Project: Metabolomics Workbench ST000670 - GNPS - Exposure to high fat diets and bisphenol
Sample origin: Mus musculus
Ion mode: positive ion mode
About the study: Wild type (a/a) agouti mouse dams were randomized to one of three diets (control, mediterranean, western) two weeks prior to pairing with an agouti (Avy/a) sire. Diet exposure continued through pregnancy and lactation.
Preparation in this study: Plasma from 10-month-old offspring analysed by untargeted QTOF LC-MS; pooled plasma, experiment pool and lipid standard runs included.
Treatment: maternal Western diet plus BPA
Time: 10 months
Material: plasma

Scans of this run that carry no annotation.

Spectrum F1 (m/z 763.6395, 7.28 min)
184.073;100 185.076;34 761.160;11
125.000;5 184.961;3

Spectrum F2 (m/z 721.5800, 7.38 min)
580.536;100 579.535;11

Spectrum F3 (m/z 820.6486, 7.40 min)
184.073;100 811.667;44 762.598;41
811.607;25 752.530;5 628.536;5
679.567;5 793.659;4 125.000;3

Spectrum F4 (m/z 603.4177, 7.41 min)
264.268;100 265.270;91 585.574;53
271.205;44 370.353;33 282.278;24
335.175;23 283.282;20 279.113;16
369.346;12 287.027;8 252.270;7
223.050;5 586.451;4

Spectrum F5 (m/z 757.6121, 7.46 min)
739.627;100 616.568;43 577.573;40
264.268;25 615.561;23 738.624;16
576.571;15 265.271;12 559.562;11
614.556;8 184.072;7 595.585;6
558.560;5 236.237;3

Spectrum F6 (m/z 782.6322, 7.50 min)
764.640;100 184.073;62 602.586;44
780.584;25 639.569;23 264.268;20
584.575;12 641.576;11 620.594;6
262.253;6

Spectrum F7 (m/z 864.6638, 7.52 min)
184.073;100 862.631;79 861.873;4

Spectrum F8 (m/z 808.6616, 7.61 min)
790.657;100 184.074;73 628.603;49
799.669;40 749.509;17 262.253;15
610.593;13 625.518;13 264.269;11
646.614;6 603.537;3 667.584;3

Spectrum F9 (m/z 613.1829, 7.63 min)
613.181;100 610.184;21 355.070;16
358.067;15 357.068;12 575.503;11
356.071;11 239.094;5 299.061;5
285.009;5 313.275;5 337.275;4
418.995;3 578.515;3 577.510;3
610.537;3 339.286;3 301.058;3
300.063;3 287.008;2 241.092;2
240.094;2 373.082;2 302.061;2
421.990;2 286.010;2 415.035;2
311.258;2

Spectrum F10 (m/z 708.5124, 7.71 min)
708.513;100 663.454;61 607.391;27
686.439;22 551.329;18 495.265;13
601.521;7 686.578;4 337.273;4
669.547;3 339.291;2 439.205;2
636.563;2

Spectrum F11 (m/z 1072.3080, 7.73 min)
890.664;100 1072.312;41 814.632;21
184.072;9 371.101;8 1037.275;7
355.070;7 445.120;6 429.091;4
814.698;4 808.582;3

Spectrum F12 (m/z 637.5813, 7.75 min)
602.523;100 340.293;33 338.277;33
339.290;31 337.274;29 620.532;24
605.314;7

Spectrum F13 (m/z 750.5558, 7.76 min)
748.620;100 184.072;27 750.562;20
641.515;8 685.431;5

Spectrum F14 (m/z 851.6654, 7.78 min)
846.636;100 788.617;24 184.073;24
792.566;10 788.672;10 828.653;7
787.557;4

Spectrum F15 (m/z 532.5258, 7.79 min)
532.529;100 383.331;77 515.414;61
151.096;59 329.215;24 143.016;23
333.298;8 89.060;5 347.230;4
319.283;3 161.027;3 383.256;3

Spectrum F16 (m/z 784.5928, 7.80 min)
784.592;100 643.592;28 641.586;24
782.591;19 184.073;13 642.589;4

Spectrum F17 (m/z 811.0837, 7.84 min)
750.576;100 184.073;79 626.585;52
809.580;37 787.667;21 668.600;17
751.581;14 627.590;11 185.077;4
750.513;4 808.575;4 667.594;4
626.520;4 807.069;3

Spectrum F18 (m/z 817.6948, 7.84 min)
817.687;100 810.596;63 811.598;38
184.073;33 809.647;24 750.576;7
751.579;7 759.570;7 185.077;6
627.590;6 809.586;6 186.078;5
626.581;4

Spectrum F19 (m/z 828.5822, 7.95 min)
822.633;100 184.073;40 785.548;6
818.652;4 793.674;4 769.484;4
645.485;4

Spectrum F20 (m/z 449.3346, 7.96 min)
149.023;100 59.062;21 391.281;20
449.338;16 167.034;9 279.159;6

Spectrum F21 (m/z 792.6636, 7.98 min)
790.631;100 184.073;75 264.268;13
185.076;11 612.605;8 186.077;4

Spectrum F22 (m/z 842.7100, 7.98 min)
792.640;100 184.073;53 784.583;7
766.656;5 264.268;4 185.077;3

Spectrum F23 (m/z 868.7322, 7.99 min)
842.660;100 868.727;44 810.598;36
184.073;21 792.671;5 784.582;3

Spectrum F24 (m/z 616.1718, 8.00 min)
577.519;100 339.290;62 313.274;53
612.556;15 616.179;11

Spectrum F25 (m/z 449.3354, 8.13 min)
149.023;100 391.283;20 59.062;20
167.033;8 279.159;7 449.339;7

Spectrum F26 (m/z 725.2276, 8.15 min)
679.596;100 659.496;65 679.642;53
725.229;31 603.583;23 59.062;13
602.585;11 379.285;10 602.532;10
550.628;9 643.520;7 370.357;7
621.597;7 603.526;7 643.539;6
679.447;4 679.488;4 621.537;4
262.249;3

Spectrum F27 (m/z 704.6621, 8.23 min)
668.594;100 704.664;15 629.548;12
664.601;12 650.644;11 370.353;5
603.539;5 369.353;4 339.289;4
337.272;4 59.061;4

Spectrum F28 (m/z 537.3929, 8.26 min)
537.394;100 478.386;32 383.335;17
478.206;3 478.492;2 478.409;2
478.425;1 461.303;1 149.021;1

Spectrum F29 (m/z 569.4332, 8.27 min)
569.430;100 537.395;93 478.388;21
537.485;12 537.166;4 383.335;3

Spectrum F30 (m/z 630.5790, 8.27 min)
630.577;100 569.429;23 537.395;12
100.113;4 569.359;2 478.384;2
469.421;2 413.357;2 478.337;1
468.416;1 569.376;1 537.495;1
478.416;1 440.390;1

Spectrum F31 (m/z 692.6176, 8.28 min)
669.542;100 640.625;21 622.609;12
692.616;7 59.062;4

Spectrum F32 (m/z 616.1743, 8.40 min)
529.461;100 616.176;65 259.169;37
221.117;26 165.054;26 147.044;23
203.106;17 473.397;15 557.163;8
277.178;5

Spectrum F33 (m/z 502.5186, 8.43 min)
391.282;100 149.023;100 436.338;82
502.514;49 107.072;28 279.155;15
279.098;13 436.373;13 289.279;12
219.064;12 167.037;10 167.030;9
279.168;7 303.289;5 195.052;4
279.085;4 177.009;4 88.112;4
89.060;4

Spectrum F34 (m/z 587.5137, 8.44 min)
574.521;100 59.062;61 551.441;60
587.514;51 551.626;26 574.569;21
529.455;21 551.646;17 221.118;17
529.473;12 574.476;9 259.169;5
574.441;4 307.195;4 147.040;4

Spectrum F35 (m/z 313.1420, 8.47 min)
149.023;100 91.056;77 313.138;52
205.082;36 226.148;12 240.136;9
127.085;7

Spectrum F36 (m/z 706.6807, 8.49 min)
706.681;100 680.663;22 59.062;15
630.619;4 663.452;3 264.269;1
604.602;1 662.646;1 551.332;1
607.395;1 495.268;1 680.483;1
648.623;1

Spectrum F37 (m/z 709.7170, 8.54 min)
670.610;100 709.718;54 676.620;27
88.113;22 604.602;8 616.179;8
622.610;4

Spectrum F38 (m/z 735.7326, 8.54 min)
369.353;100 735.735;97 722.607;40
88.113;32 630.619;16 687.573;9
648.627;8 319.226;4 264.268;4
605.602;4 161.132;4 184.072;4
301.213;3 670.611;3 259.244;3

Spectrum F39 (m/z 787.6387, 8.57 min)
184.073;100 646.620;26 645.617;14
185.076;9 785.087;4

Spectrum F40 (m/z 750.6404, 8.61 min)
750.638;100 727.561;66 369.351;24
746.602;14 359.217;5 746.542;4
88.113;2

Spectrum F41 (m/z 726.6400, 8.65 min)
703.565;100 726.638;63 369.351;8
335.221;6

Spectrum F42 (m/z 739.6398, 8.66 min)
739.632;100 726.642;20 727.558;13
59.062;9 726.548;8 369.352;4
370.354;4 359.219;3 726.701;2
726.743;2 703.562;2 282.282;2
371.180;1 680.497;1 722.581;1
694.665;1 737.254;1 704.561;1
88.113;1 581.552;1 685.443;1
467.404;1 737.203;1 727.508;1
556.506;1 627.591;1

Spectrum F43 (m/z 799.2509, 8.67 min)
799.247;100 739.632;76 739.561;44
391.283;18 392.288;17 739.514;14
59.062;14 184.072;9 149.023;8
370.356;5 739.390;4 279.161;3
167.035;3 739.752;3 782.570;3
369.363;3 739.481;3 737.338;2
680.475;2

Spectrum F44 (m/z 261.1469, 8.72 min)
158.008;100 98.974;79 117.990;53
134.993;51 176.024;47 140.001;42
177.038;12 116.988;10

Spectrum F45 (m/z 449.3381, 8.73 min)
149.023;100 59.062;17 391.281;14
167.034;7 449.336;7 279.160;5

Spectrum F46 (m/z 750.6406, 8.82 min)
727.563;100 750.638;45 359.219;13
369.350;5

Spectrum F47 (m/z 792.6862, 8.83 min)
792.681;100 763.631;74 88.112;15
184.071;3

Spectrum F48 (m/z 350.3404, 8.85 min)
350.342;100 279.091;47 219.055;45
149.022;33 195.017;24 237.062;18
195.054;14 177.041;8 219.089;6
205.088;5 177.005;5 279.156;5
88.113;5 173.051;4 213.025;3
128.064;3 112.075;2 237.026;2
183.033;2 154.123;2

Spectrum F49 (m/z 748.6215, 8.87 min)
748.622;100 737.620;99 725.549;34
369.351;17 725.625;6 737.765;4
579.533;3

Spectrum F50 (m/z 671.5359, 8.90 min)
671.538;100 620.635;48 638.644;46
303.194;5 354.374;4 284.295;4
602.623;3 285.181;3 266.284;2
621.312;2

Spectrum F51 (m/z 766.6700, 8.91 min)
671.538;100 766.669;79 88.112;11
638.643;11 620.638;9 303.193;5
